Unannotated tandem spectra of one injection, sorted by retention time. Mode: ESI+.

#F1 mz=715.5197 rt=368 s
#Mass	Int.
99.1134	11.8
116.8878	13.3
117.0909	32.4
147.0607	17.5
164.0044	11.6
175.1359	31.3
184.0684	20.1
187.1096	12.3
188.0680	13.8
198.1556	13.1
204.0585	18.4
229.1350	12.9
233.1770	12.0
239.2310	15.3
255.2067	12.7
281.2609	12.0
282.2792	19.5
283.2779	13.1
287.2096	12.3
297.8269	11.8
298.2765	17.9
298.7951	14.2
299.3033	100.0
300.1677	12.3
300.3055	26.5
300.3572	13.6
301.3386	11.8
313.2781	11.8
339.3016	13.1
409.2573	12.0
437.1935	27.3
438.1997	13.6
577.5142	70.0
578.5212	19.5
587.1542	12.5
646.1816	11.8

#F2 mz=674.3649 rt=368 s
#Mass	Int.
111.9254	5.1
130.9974	5.0
133.0600	4.6
136.9821	5.9
184.0752	5.1
209.1099	3.7
217.0810	5.4
228.1881	4.5
251.1234	4.6
258.1468	13.0
258.2871	6.6
259.1213	4.0
259.1494	11.8
260.0694	3.7
260.1641	100.0
260.2126	10.8
261.0834	4.7
261.1638	19.2
262.1695	5.3
262.7950	4.5
267.9275	4.0
268.0479	6.0
272.9093	4.6
281.1409	4.4
330.0042	6.8
353.2773	4.8
357.1549	4.8
413.2644	4.9
437.1904	17.2
438.1971	10.7
454.9982	4.2
494.8976	5.2
631.3907	5.1
644.3637	4.8
650.3724	6.9
655.0447	4.3

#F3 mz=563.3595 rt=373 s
#Mass	Int.
78.0340	4.9
111.8624	3.9
154.9060	4.6
209.1303	3.8
216.1275	4.0
232.7452	4.9
266.9266	5.6
270.1875	4.7
271.1850	5.6
272.2018	8.2
273.2030	5.7
287.2368	7.0
288.1876	3.7
292.1651	74.9
293.0370	4.3
293.0850	3.6
293.1694	29.6
293.2089	3.6
294.1235	3.5
294.1820	100.0
294.2290	3.9
294.3554	3.5
295.1883	15.4
295.2360	5.0
310.0989	3.3
310.1754	11.7
312.1838	6.9
321.1776	4.7
322.1899	4.1
333.1973	6.0
335.2214	3.6
357.1441	4.0
373.1426	4.1
451.0470	4.7
484.3941	3.4
510.7261	5.9

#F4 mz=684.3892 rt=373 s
#Mass	Int.
86.9168	3.8
142.9485	3.4
165.0832	2.9
168.8772	2.7
180.2295	2.7
188.9580	2.9
208.0651	2.3
225.9687	4.2
244.0269	3.2
267.0013	2.6
270.0404	3.8
270.1840	100.0
271.1893	20.5
271.9679	2.4
272.1995	55.1
273.2038	6.8
273.2447	2.6
274.1951	5.1
285.8740	3.1
307.9567	2.3
315.1132	2.5
371.1753	2.9
393.0699	2.8
413.2609	3.8
437.1935	2.9
441.3223	2.4
466.9703	2.4
501.1131	2.7
539.3280	2.7
540.0392	3.0
550.0495	2.4
556.1926	2.3
611.8646	2.5
648.2558	2.5
665.2398	2.5
671.0822	2.9

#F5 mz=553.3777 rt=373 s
#Mass	Int.
88.9712	2.8
105.8748	3.1
146.0285	4.1
149.8828	2.4
195.1369	3.5
200.9076	2.4
225.0314	2.4
238.0643	2.6
257.0905	3.0
258.0859	2.9
270.1845	39.0
271.1880	14.2
272.2001	20.8
273.2012	9.9
273.2381	3.2
284.2009	100.0
284.2647	2.9
285.2043	22.4
286.1766	11.1
286.2054	4.6
286.9270	3.9
287.0149	2.4
287.1815	5.1
288.1976	9.9
292.1609	3.2
294.1796	4.2
298.0366	2.4
304.0240	3.2
306.9912	2.9
310.2599	3.4
320.0810	2.8
337.2189	2.6
381.9801	3.5
394.2650	2.6
437.1765	3.5
481.2143	2.8

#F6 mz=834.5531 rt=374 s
#Mass	Int.
168.8824	2.8
184.0755	5.9
195.1147	3.0
231.0712	2.6
235.9283	2.9
243.0776	3.6
253.7674	3.4
271.1949	5.4
272.1989	18.6
273.2031	14.6
274.2070	4.4
288.1956	8.4
289.2002	3.4
289.2411	3.0
292.0069	3.7
292.1668	54.9
293.1685	11.0
294.1822	100.0
294.3248	2.9
294.7054	2.9
294.8644	2.9
295.1858	32.6
296.2034	2.7
310.1770	10.6
312.1927	2.8
333.1465	2.9
335.2124	4.3
392.0026	3.0
441.2096	2.6
561.3284	2.7
563.3638	8.3
565.3764	4.5
566.3908	2.7
567.3972	2.7
629.9089	3.4
708.9837	2.7

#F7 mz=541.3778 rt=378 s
#Mass	Int.
106.9987	2.4
124.9376	1.8
133.8663	2.2
136.1484	1.9
142.9605	2.3
152.0444	1.8
157.0112	2.0
159.0629	2.1
159.9090	2.0
184.1119	2.3
185.0785	4.6
201.0627	2.0
216.0867	2.4
239.9575	2.0
241.2124	2.3
245.7940	2.7
251.8552	2.5
264.0537	2.0
265.3085	2.4
268.8040	2.0
269.2735	2.2
270.1838	100.0
271.1861	18.5
272.2000	96.9
272.7984	2.1
273.2058	19.1
273.2809	1.8
285.2628	2.0
288.1905	2.1
339.8561	1.8
375.9281	2.3
383.8279	1.8
409.3183	2.2
425.3953	2.0
459.1596	1.8
469.1208	2.2

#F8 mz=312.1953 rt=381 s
#Mass	Int.
79.0524	6.1
93.0621	6.0
115.0513	5.9
116.0471	5.9
129.0686	13.9
130.0629	6.8
145.0454	5.9
146.0646	6.1
156.0780	15.6
158.0592	57.8
159.0624	9.9
161.0789	6.8
163.9742	6.6
166.0656	5.9
172.0721	17.6
175.0605	8.1
176.0662	19.3
183.0642	8.3
183.9987	6.2
184.0733	100.0
185.0780	15.8
186.0544	67.1
186.0899	6.0
187.0566	12.0
187.0855	6.2
196.0934	8.6
197.0745	7.1
198.0913	26.0
199.0833	6.6
201.0771	10.9
210.0902	9.2
212.0585	6.3
212.1077	10.3
238.1214	6.9
252.1417	11.0
312.1924	18.9

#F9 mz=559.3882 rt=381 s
#Mass	Int.
59.0019	9.5
112.0750	9.9
120.0383	10.7
165.0884	13.2
171.1739	11.3
193.1593	14.6
237.1146	11.3
246.8705	8.9
248.9425	8.9
270.1815	21.9
270.2138	12.8
271.1870	15.9
272.2005	90.3
273.1977	33.2
273.2547	14.0
274.2232	8.5
284.2096	8.7
287.0114	8.5
288.1944	100.0
289.1958	24.9
295.2020	11.7
297.1657	8.9
342.3160	9.7
350.0608	8.3
356.1120	11.1
361.1035	10.7
382.1668	8.7
387.1650	10.5
390.1631	8.7
403.1923	8.9
413.2046	10.9
452.3020	8.7
457.1726	8.0
483.3713	8.3
487.0494	8.3
515.2152	8.2

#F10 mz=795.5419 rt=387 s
#Mass	Int.
54.9096	5.5
169.0142	11.2
256.8102	8.0
281.1346	10.8
296.1521	7.0
298.9090	6.6
314.0531	11.2
322.2185	10.8
336.9380	6.8
342.8567	11.0
361.9424	6.8
371.1562	9.1
392.2506	9.7
407.2537	7.6
417.7750	8.0
434.7365	7.0
460.1440	6.6
472.1394	5.5
519.3654	7.0
542.7498	5.5
551.5051	5.5
581.9788	5.9
630.1584	5.7
657.2657	11.6
659.9440	7.0
666.4813	5.5
699.1361	8.9
703.4158	8.5
704.0540	7.2
723.0154	6.4
736.3105	8.0
738.9885	6.2
741.0758	8.5
758.0120	6.4
792.6823	7.0
795.5429	100.0

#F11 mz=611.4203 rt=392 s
#Mass	Int.
130.9997	7.7
151.0091	11.1
171.0228	11.6
172.0753	10.0
190.9496	12.5
209.0841	9.3
216.1185	8.2
234.8636	8.5
296.2003	24.4
297.1892	7.5
297.9916	7.7
298.2147	100.0
299.2191	38.8
300.2208	10.8
313.3520	10.8
313.9294	8.8
314.2092	62.7
314.2488	8.8
315.2150	35.3
320.1873	8.3
320.2122	10.6
337.2368	8.0
349.0233	11.6
351.1322	11.9
364.9396	8.3
378.2899	10.0
448.8370	8.5
463.0219	10.1
477.0931	7.5
477.1669	8.7
491.0445	8.2
512.1911	7.9
566.4779	8.0
569.2586	8.3
592.1745	7.7
609.3228	8.0

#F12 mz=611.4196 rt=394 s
#Mass	Int.
80.9460	4.9
117.0363	4.1
158.1766	5.2
184.0687	4.8
188.0410	6.6
190.9553	3.7
200.1054	4.6
217.1691	3.7
219.1245	5.3
226.9679	4.0
257.1256	5.1
267.1182	5.2
270.0339	7.3
296.1941	16.8
297.2129	6.9
297.3403	5.2
298.2159	100.0
298.2752	5.5
299.2177	22.9
312.2028	5.6
313.2328	5.2
314.2108	80.2
315.2126	17.1
316.1632	4.7
331.1394	4.9
336.1903	6.0
338.1906	4.1
371.1805	5.3
421.1663	4.3
421.1949	7.0
440.2039	4.3
473.9985	4.0
485.0507	5.1
493.3163	4.2
506.8297	4.8
609.1190	4.3

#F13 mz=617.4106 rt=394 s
#Mass	Int.
124.0791	50.0
131.0044	42.1
150.1847	56.3
169.0116	47.6
246.9297	38.1
249.9564	38.9
265.2825	46.0
266.9428	41.3
268.0743	42.8
287.9549	34.9
298.0949	47.6
302.2173	36.5
305.2001	39.7
320.2021	100.0
320.2304	38.9
321.1964	73.0
322.2072	43.7
322.2667	42.1
331.9470	37.3
357.1516	39.7
393.9611	67.5
413.9724	47.6
414.9558	43.7
429.0025	38.1
457.9760	42.8
462.9240	43.7
477.9839	42.1
492.8263	44.4
499.2859	35.7
500.0813	62.7
519.0528	36.5
535.2042	41.3
540.0121	96.0
554.3653	38.9
561.0177	35.7
614.2419	48.4

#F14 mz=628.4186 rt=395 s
#Mass	Int.
129.0662	6.2
178.0742	14.7
199.0886	9.0
216.0981	10.6
237.1480	7.1
239.0559	6.6
282.2855	9.5
283.2783	12.5
286.0554	6.6
297.2099	11.8
302.1446	6.2
305.2555	12.0
308.8014	6.9
312.8562	8.8
313.9588	11.1
314.2103	100.0
315.2163	17.3
319.1817	7.3
333.2007	6.8
334.7410	10.2
335.9095	8.8
350.8977	8.5
356.1678	11.3
358.1627	9.0
367.0390	8.5
368.0490	6.4
411.0169	9.4
417.9860	8.8
423.2611	9.4
432.9847	8.7
503.0593	9.7
503.2020	7.5
519.7048	6.6
559.0980	7.8
589.3097	8.3
625.0187	8.5

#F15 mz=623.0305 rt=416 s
#Mass	Int.
112.0728	7.2
125.9975	7.3
168.0026	8.1
186.9521	7.1
288.9914	10.5
290.9310	9.0
312.2345	11.8
319.2241	7.8
322.6717	8.1
324.2327	10.1
327.3372	12.1
328.2241	21.5
329.2339	11.0
329.9594	8.5
331.9542	12.3
353.9577	7.1
371.9761	7.7
413.9790	10.6
414.9614	7.2
415.9666	9.6
435.3044	7.3
455.9885	10.6
457.9773	9.5
476.9923	10.1
477.9894	26.8
478.9779	11.7
494.0057	11.7
508.1328	7.8
539.9376	7.3
540.0056	100.0
541.0048	11.0
558.0164	24.5
602.0227	7.8
620.3711	8.6
620.5246	9.0
623.0306	69.9

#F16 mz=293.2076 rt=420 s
#Mass	Int.
105.0663	8.7
114.9254	13.9
117.0664	10.5
149.0297	12.1
154.0856	10.5
158.0615	22.1
159.0675	19.3
162.0603	13.3
164.9274	7.2
165.0525	13.1
168.0798	27.6
169.0813	10.9
170.0365	7.2
172.0703	19.1
173.9994	9.1
176.0692	11.1
177.0438	11.3
183.0694	10.5
184.0751	100.0
185.0833	11.3
186.0860	33.0
195.0701	11.1
198.0934	13.5
199.0887	5.2
200.0800	6.4
210.8846	10.1
212.0988	8.5
218.1339	12.5
249.1995	9.7
291.1581	8.1

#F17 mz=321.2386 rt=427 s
#Mass	Int.
93.0674	12.8
101.9677	9.8
105.0336	11.9
116.0618	15.0
120.0442	14.5
127.0594	11.2
155.0716	12.3
158.0549	21.3
159.0651	54.6
160.0750	12.1
170.0625	21.9
171.0799	12.5
172.0753	65.3
173.0800	21.0
175.1523	10.7
176.1560	13.0
178.0422	13.0
182.1237	11.6
183.0650	15.9
184.0749	51.9
184.9892	10.1
185.0785	13.9
186.0951	11.2
196.0748	20.4
197.0797	13.9
198.0913	100.0
199.0986	45.8
200.1084	10.7
203.1253	14.5
208.1079	16.6
210.0899	42.1
211.1002	40.7
212.1015	10.7
212.1333	15.7
213.1008	13.4
217.0751	12.1

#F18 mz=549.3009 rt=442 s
#Mass	Int.
101.0646	7.6
104.9936	6.5
121.0948	8.3
135.0027	9.4
147.0803	10.6
147.1165	7.3
155.0274	7.1
181.1007	8.3
183.0427	7.1
201.1615	9.1
206.1086	8.6
210.1148	7.3
215.1055	8.2
216.0984	6.8
233.1115	14.4
247.2017	6.4
258.1469	9.1
261.3024	12.6
272.1977	7.0
275.1343	6.5
280.2656	8.9
291.2399	7.9
296.1421	6.2
303.1548	6.2
319.2248	6.7
354.2239	7.0
379.1292	8.8
379.1714	100.0
380.1769	20.9
381.1727	7.3
420.2493	7.1
433.9745	8.3
470.2627	7.6
515.1702	6.7
529.3710	8.0
549.2980	26.4

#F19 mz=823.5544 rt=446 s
#Mass	Int.
173.1406	4.4
184.0717	4.8
191.1588	2.8
233.7504	3.7
238.9856	3.9
265.3281	3.2
287.1192	3.8
290.0877	3.7
316.1317	3.5
349.1577	3.3
354.9240	3.6
357.1858	3.0
358.1711	4.0
380.1760	3.8
381.1922	2.9
381.2586	2.7
411.9006	2.7
417.2108	3.0
425.2029	3.1
442.5221	3.0
469.2632	2.7
477.4372	2.9
523.3647	2.7
526.7764	2.8
527.3192	100.0
527.8583	3.0
528.3221	33.0
529.3249	15.7
530.2542	3.5
530.3315	2.8
548.6290	3.0
561.2985	2.7
563.5402	3.1
585.2448	2.9
699.2261	2.9
759.2062	3.9

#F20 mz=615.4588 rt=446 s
#Mass	Int.
74.9310	6.0
104.0237	4.0
104.9911	5.1
124.0593	6.0
131.0341	5.6
145.0646	4.5
172.9680	4.9
179.0467	5.5
205.1250	5.1
211.1246	5.3
213.1078	5.7
233.1611	5.6
241.3021	4.0
247.1955	4.2
264.2639	4.9
289.2148	4.8
295.9027	5.2
318.2630	4.3
318.7597	5.0
319.0331	5.1
319.1059	7.1
319.2249	100.0
319.2958	4.5
320.2274	29.4
321.2354	4.6
329.1748	4.1
337.2266	6.7
354.2352	4.8
379.1814	4.4
379.2132	5.1
380.1760	10.3
414.2560	5.2
507.0316	4.1
512.2957	4.1
528.3242	4.2
540.0034	4.2

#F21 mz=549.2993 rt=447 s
#Mass	Int.
101.0566	7.3
104.1048	8.7
104.9904	12.5
134.0872	6.7
146.0791	6.2
149.0201	6.5
188.0628	9.8
202.0816	8.7
202.1042	7.0
207.1315	8.2
211.1389	7.7
215.1035	5.9
222.8779	7.1
233.1131	27.2
251.1522	6.2
270.3150	7.3
316.9131	8.7
319.2352	7.4
320.2376	6.9
321.0599	8.6
323.2077	6.6
325.2376	6.2
328.3132	6.6
330.3659	7.9
365.9129	6.2
371.2367	7.4
379.1696	100.0
379.9006	6.3
380.1748	20.7
381.1880	8.6
400.9958	7.9
401.2665	7.1
437.3932	6.1
457.1257	7.8
477.3239	6.2
549.3032	8.6

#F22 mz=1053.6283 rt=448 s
#Mass	Int.
125.0999	7.5
247.7958	6.7
369.1255	6.7
371.1640	6.8
379.1760	13.8
397.2072	8.2
451.4610	7.0
527.3237	8.3
543.5837	6.2
544.1262	8.2
544.2943	7.5
546.3474	7.2
547.4327	7.8
547.7164	8.7
548.9313	7.3
549.3015	100.0
549.8726	8.0
550.3017	33.8
550.3776	8.0
551.2345	8.5
551.3047	11.3
552.2991	8.0
552.3365	7.2
555.2790	9.5
563.3038	10.8
568.2260	6.8
635.2337	7.7
663.2215	10.0
667.1744	7.5
697.4231	6.7
723.1545	6.0
758.5486	7.5
989.3829	7.2
990.6526	7.8
1035.0040	7.7
1050.6930	6.0

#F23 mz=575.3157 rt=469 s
#Mass	Int.
104.9868	4.3
197.1245	4.1
207.9991	3.6
213.1655	3.4
215.0973	8.1
218.9126	5.6
233.1111	9.1
233.1517	5.1
241.1165	6.2
243.2046	5.5
269.0351	4.2
274.2049	6.6
275.1227	6.1
287.1828	3.6
288.2112	3.7
291.2191	5.0
305.1305	9.1
342.8528	4.3
343.1436	6.1
356.1641	5.1
372.1293	3.6
379.1064	6.6
379.1700	100.0
379.6911	3.4
380.1707	22.0
381.1729	5.5
407.9798	4.6
412.0855	4.0
452.2592	4.4
469.2151	3.6
532.3106	4.7
543.3516	4.8
550.3569	4.0
554.2395	5.4
564.9984	4.8
575.3157	15.6

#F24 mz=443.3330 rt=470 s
#Mass	Int.
81.0838	11.3
92.0577	9.8
102.0884	7.3
132.0851	7.6
139.1101	9.3
173.0358	10.0
228.1554	10.6
232.1846	10.0
240.2378	8.3
270.1875	8.6
271.2243	7.4
273.9418	5.2
282.1755	5.9
283.2587	17.7
284.2715	8.4
292.2651	10.6
297.1074	9.1
300.3059	8.8
304.2390	9.0
309.1161	8.1
314.3456	7.3
328.2640	5.4
340.3290	6.9
341.2427	5.7
342.3232	6.4
352.8631	9.3
360.0163	6.1
361.3225	8.4
387.2900	5.6
396.2885	11.5
423.3968	7.4
429.0479	6.6
440.4208	6.6
441.3099	7.8
441.4068	6.6
443.3348	100.0

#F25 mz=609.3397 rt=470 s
#Mass	Int.
171.1244	8.4
175.0552	5.9
184.0930	6.6
187.1452	5.1
195.0814	6.2
195.1230	6.5
222.9815	5.3
244.0611	5.4
253.1092	5.6
261.1609	7.8
263.0468	8.9
272.8965	5.0
277.1690	5.9
282.1388	6.9
303.6775	5.7
307.1689	6.8
311.1535	8.6
311.2517	5.6
312.2590	7.7
321.2357	11.0
328.2627	5.3
329.1313	6.5
379.1716	17.9
381.2268	6.8
425.4116	8.4
438.3832	7.8
490.2570	4.7
495.3583	8.4
519.2703	4.7
539.4113	5.9
592.3058	6.3
593.4434	4.5
593.5547	8.0
594.4704	4.8
607.3494	5.3
609.3381	100.0

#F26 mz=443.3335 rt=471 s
#Mass	Int.
100.9667	5.6
111.0881	6.2
141.0866	4.7
154.0562	5.8
185.0816	10.0
192.0641	6.2
205.0854	7.2
215.1381	4.7
225.0078	5.2
230.1567	6.7
233.1065	4.7
264.2283	5.6
270.1823	5.3
273.9848	6.1
276.9873	5.3
283.2633	11.9
289.1776	8.3
298.8680	6.1
300.2821	5.6
301.2991	8.2
310.0117	6.2
329.2650	7.7
336.1797	6.6
340.3212	13.1
341.1769	6.3
341.3250	12.0
354.2390	7.3
357.2196	4.8
381.3436	5.4
382.3224	7.5
384.3736	7.3
399.2385	5.4
409.1779	5.3
440.4043	7.2
441.3729	5.6
443.3346	100.0

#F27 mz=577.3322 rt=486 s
#Mass	Int.
104.9882	16.4
121.0968	9.7
135.1296	8.3
141.1621	7.9
149.0201	6.3
211.0897	5.2
214.0953	8.1
215.0971	7.8
216.2239	6.2
228.9758	6.2
233.1133	28.7
234.1184	7.4
243.1365	6.3
247.0484	6.9
258.2233	6.5
261.1436	16.9
261.1865	6.5
265.1854	6.7
285.2377	9.0
294.1099	5.2
295.1062	5.3
299.1083	8.6
319.2138	6.2
337.1788	5.3
358.9270	6.6
359.0174	5.7
375.1998	9.4
379.1697	100.0
380.1779	23.0
407.2028	43.4
408.2026	8.3
413.3054	5.8
574.4026	5.6
575.2795	5.7
575.4187	8.3
577.3306	16.8

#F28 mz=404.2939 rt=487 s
#Mass	Int.
91.0533	10.6
93.0681	14.9
119.0796	14.9
120.0752	12.2
121.0990	12.0
130.0686	12.8
159.0668	72.7
160.0744	22.0
170.0961	11.0
172.0744	100.0
173.0795	28.9
184.0741	17.3
186.0920	26.5
187.0907	12.2
198.0872	33.8
199.0988	20.6
200.1083	12.8
201.1105	13.4
205.0765	23.2
212.1037	22.6
214.1261	11.2
225.1088	14.7
241.0486	11.6
252.1358	11.2
253.1405	12.4
278.1493	10.8
280.1674	12.8
283.2683	14.7
294.1879	11.4
334.2139	11.6
351.9449	10.8
357.2303	15.9
376.2669	13.0
401.2662	12.8
402.4138	13.2
404.2924	72.9

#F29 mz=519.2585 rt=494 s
#Mass	Int.
105.0675	13.8
109.0981	19.0
127.0192	13.5
159.0678	13.5
188.0845	12.4
200.9639	12.6
247.1545	8.6
251.0506	16.7
251.1048	11.1
252.0541	12.9
253.2197	8.6
286.2000	6.3
303.9580	9.5
307.1046	20.5
308.1032	10.2
322.3147	11.1
329.2393	9.0
333.0847	8.6
363.1671	11.1
364.1651	13.3
397.1911	11.5
420.2488	9.9
430.3539	9.3
446.3854	10.8
461.2744	9.9
489.3460	8.8
505.5102	7.2
517.3466	8.6
519.2616	100.0

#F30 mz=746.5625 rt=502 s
#Mass	Int.
95.0825	12.3
109.1002	12.5
157.1208	12.9
163.1580	12.3
164.9785	11.4
184.0724	100.0
189.0701	11.2
210.1204	13.3
247.1296	17.1
269.9523	13.6
275.1143	10.7
279.2712	10.3
308.2943	25.8
322.3469	13.3
334.2828	11.4
337.2646	11.4
339.1784	13.1
368.3047	11.4
391.2709	10.3
413.2105	14.7
417.2225	10.5
434.2641	11.2
439.4243	10.5
577.5322	11.8
603.5338	54.9
604.5360	35.7
604.6273	12.7
605.5504	71.1
606.5620	31.3
607.5452	11.8
607.9030	11.4
615.6321	12.0
647.5930	11.8
655.4780	11.4
712.5185	12.3
746.5554	11.2

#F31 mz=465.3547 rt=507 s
#Mass	Int.
102.0890	16.5
135.1112	8.1
136.0463	8.7
182.9512	8.7
184.1739	20.6
200.0521	12.5
207.8789	11.2
221.2188	7.4
227.0767	4.9
255.1278	10.8
279.0354	8.1
294.3180	8.3
298.2117	10.6
300.0374	13.6
311.2926	50.2
312.2942	11.4
328.2232	7.6
328.3229	10.6
335.9900	11.2
340.3144	10.0
353.2296	15.0
354.2376	20.6
368.3488	66.1
368.4231	10.6
369.3647	9.1
379.2887	11.7
384.1161	8.5
397.8572	7.8
406.2034	5.7
412.3846	8.9
412.4169	13.3
433.3120	11.4
463.3349	9.7
465.3540	100.0

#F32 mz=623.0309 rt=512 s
#Mass	Int.
83.0829	9.3
105.0093	9.0
133.1017	9.0
167.9795	10.1
180.9776	9.5
181.9711	9.9
186.0157	9.9
224.1318	11.9
244.8724	9.2
245.2224	9.6
252.2655	14.5
264.2738	18.8
270.9135	15.4
287.9887	9.5
331.9521	24.6
351.9532	21.1
393.4130	10.2
393.9692	20.3
413.9787	13.3
415.9753	21.2
416.9562	16.9
435.9684	12.5
455.9876	20.9
457.9788	11.1
475.9903	35.8
477.9893	43.8
495.9929	10.5
513.6190	10.8
520.0045	14.2
540.0067	100.0
541.0154	16.8
558.0158	28.5
602.0262	10.7
604.6335	9.6
621.4363	12.9
623.0308	94.8

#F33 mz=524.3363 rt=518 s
#Mass	Int.
87.0411	3.5
98.9158	3.1
105.9772	3.8
137.1243	4.1
139.0721	4.8
140.9615	4.4
153.0929	4.4
159.0695	5.4
162.0526	5.8
165.1267	3.2
184.8869	4.0
198.1224	4.5
199.0917	4.5
209.1477	4.2
214.8728	4.3
216.1890	4.5
236.0750	4.1
265.1597	3.4
266.1004	4.1
270.1811	5.5
271.1917	5.4
280.9481	3.9
286.1778	14.2
286.2238	4.0
288.1949	100.0
288.2390	4.1
289.1981	22.7
298.2839	6.2
306.7894	3.7
317.2353	4.9
321.2666	3.1
369.0034	3.5
379.2831	4.5
381.3395	3.1
384.3617	3.6
489.2762	4.2

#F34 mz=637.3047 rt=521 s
#Mass	Int.
147.1158	10.6
160.1204	9.5
183.1209	9.6
189.1661	12.0
205.0742	9.3
209.0244	9.3
209.1250	9.5
224.0786	9.5
242.2841	10.0
252.2659	12.9
264.2716	23.0
273.1861	10.6
291.1860	19.7
300.1515	9.8
313.2721	9.6
331.2047	10.0
337.0303	24.5
380.2859	11.8
393.0883	37.6
393.1575	11.2
394.0819	21.0
414.0421	12.5
469.1134	10.0
475.3464	9.1
490.2271	9.6
519.2441	12.4
519.4434	11.2
525.1805	48.9
526.1853	16.8
541.0016	9.8
579.1540	11.0
581.2426	100.0
582.2513	27.4
583.2456	28.4
633.6176	9.8
637.3070	35.3

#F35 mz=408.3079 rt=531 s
#Mass	Int.
94.0251	35.2
95.0805	28.0
109.1023	41.5
118.9279	17.6
124.9984	53.4
125.9998	32.1
148.9668	26.4
164.0989	36.3
174.9868	22.3
182.0836	91.7
184.0719	55.5
185.0771	59.1
185.9371	19.2
195.0703	21.8
195.0897	30.1
195.1369	26.9
206.1257	36.3
206.1513	45.6
214.2467	22.8
242.2818	23.8
250.1766	79.3
250.2111	28.5
251.1711	41.0
255.0833	28.5
261.1513	26.9
262.1384	20.2
264.2682	100.0
265.2729	19.2
266.1673	23.3
269.0028	21.2
324.1627	31.1
364.1849	34.2
370.2837	20.7
378.9171	33.7
385.2507	21.2
406.2915	33.7

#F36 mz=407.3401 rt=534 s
#Mass	Int.
95.0474	15.1
106.9040	10.6
107.0870	9.7
109.1001	10.2
120.0773	10.0
156.1255	10.9
159.0652	7.3
167.1404	8.6
178.9985	7.7
179.1368	10.6
182.0379	9.9
182.0839	10.9
183.0908	7.9
184.0719	38.7
192.1464	10.4
194.1189	9.9
195.0907	11.1
196.0903	8.4
209.1157	8.6
221.0559	7.0
224.8791	9.5
250.1743	9.7
265.2759	7.7
272.2661	7.0
279.2044	8.2
284.2727	6.3
312.8737	9.3
324.3161	9.5
325.2619	7.5
350.9199	13.3
360.1516	8.8
360.3177	7.5
391.2626	7.5
401.8117	12.4
405.3244	9.0
407.3407	100.0

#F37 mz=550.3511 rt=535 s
#Mass	Int.
119.0817	8.4
128.0091	15.1
133.0600	7.9
133.0921	7.9
169.1536	10.7
177.0675	8.4
179.1102	9.7
195.1283	8.1
199.1559	11.7
208.0391	8.9
259.2366	10.7
261.1573	9.6
264.2711	8.4
265.2855	8.4
272.1677	8.6
272.2005	7.8
313.1726	10.4
314.2104	100.0
315.2144	38.4
355.0591	9.7
365.3385	7.9
371.1087	9.9
379.2030	7.9
389.2441	9.6
398.0470	8.3
425.7117	15.6
430.4238	8.3
437.1848	9.4
460.4803	9.7
470.7749	7.8
489.3149	9.9
494.9994	7.8
505.8719	7.9
510.3304	9.6
532.5349	10.4
548.3907	8.8

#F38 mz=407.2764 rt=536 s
#Mass	Int.
81.9525	42.7
94.0289	44.5
114.1256	53.6
117.1547	41.8
120.0796	49.1
123.1132	52.7
127.0261	41.8
135.1158	47.3
136.1113	40.9
167.0867	48.2
170.1945	41.8
182.0795	91.0
182.1186	40.9
183.0846	70.9
189.0073	53.6
189.0838	52.7
191.1779	50.9
195.0884	59.1
206.1456	57.3
207.1601	50.0
209.1016	50.0
221.1799	45.5
239.1022	55.5
248.1965	51.8
250.1784	100.0
252.1834	44.5
266.1673	53.6
283.2618	99.1
284.2697	40.9
319.1216	47.3
347.1657	50.9
360.3408	43.6
369.8974	44.5
371.2597	46.4
378.2519	45.5
405.2824	50.0

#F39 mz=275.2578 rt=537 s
#Mass	Int.
88.0737	10.0
89.0351	6.9
103.0488	8.8
104.0461	15.7
115.0535	6.9
117.0817	10.6
129.0642	8.2
130.0643	8.5
131.0683	8.5
138.8595	6.6
146.0600	28.1
147.0648	33.7
149.0664	6.2
159.0689	8.6
174.0569	11.1
175.0618	100.0
176.0669	22.3
183.0676	7.8
184.0797	7.6
186.0457	5.6
187.0612	9.1
188.0703	18.3
189.0715	15.2
191.8879	4.0
200.0699	16.1
202.0827	8.6
203.0925	14.1
210.1120	6.9
213.0759	4.5
218.2312	3.8
220.1471	8.5
222.0684	11.1
225.1391	6.2
230.1146	7.9
231.1380	5.0
258.1821	5.0

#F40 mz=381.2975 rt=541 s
#Mass	Int.
111.0609	20.2
123.0804	16.1
128.1069	16.6
130.9972	32.8
135.0767	12.3
135.1136	13.3
141.9901	14.9
143.0020	12.3
159.0079	12.5
159.0671	20.7
160.0675	13.7
162.9770	15.7
165.0477	14.2
167.0072	12.5
171.0310	12.8
172.0728	100.0
173.0370	18.3
173.0831	26.8
174.9920	27.7
181.1730	14.0
183.0408	13.5
184.9843	18.6
185.0116	16.1
188.9828	14.7
190.9935	14.9
197.0132	13.5
199.0301	23.9
200.1085	14.0
201.0178	13.5
212.1657	14.9
214.1227	14.9
217.0317	13.7
228.1317	16.9
264.2543	13.0
338.3483	13.3
339.2256	13.5

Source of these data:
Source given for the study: Homo sapiens
Instrument: maXis
Preparation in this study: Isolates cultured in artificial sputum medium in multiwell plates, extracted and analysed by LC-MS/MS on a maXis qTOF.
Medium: artificial sputum medium
Material: culture
Title: CF Strains ASM Media
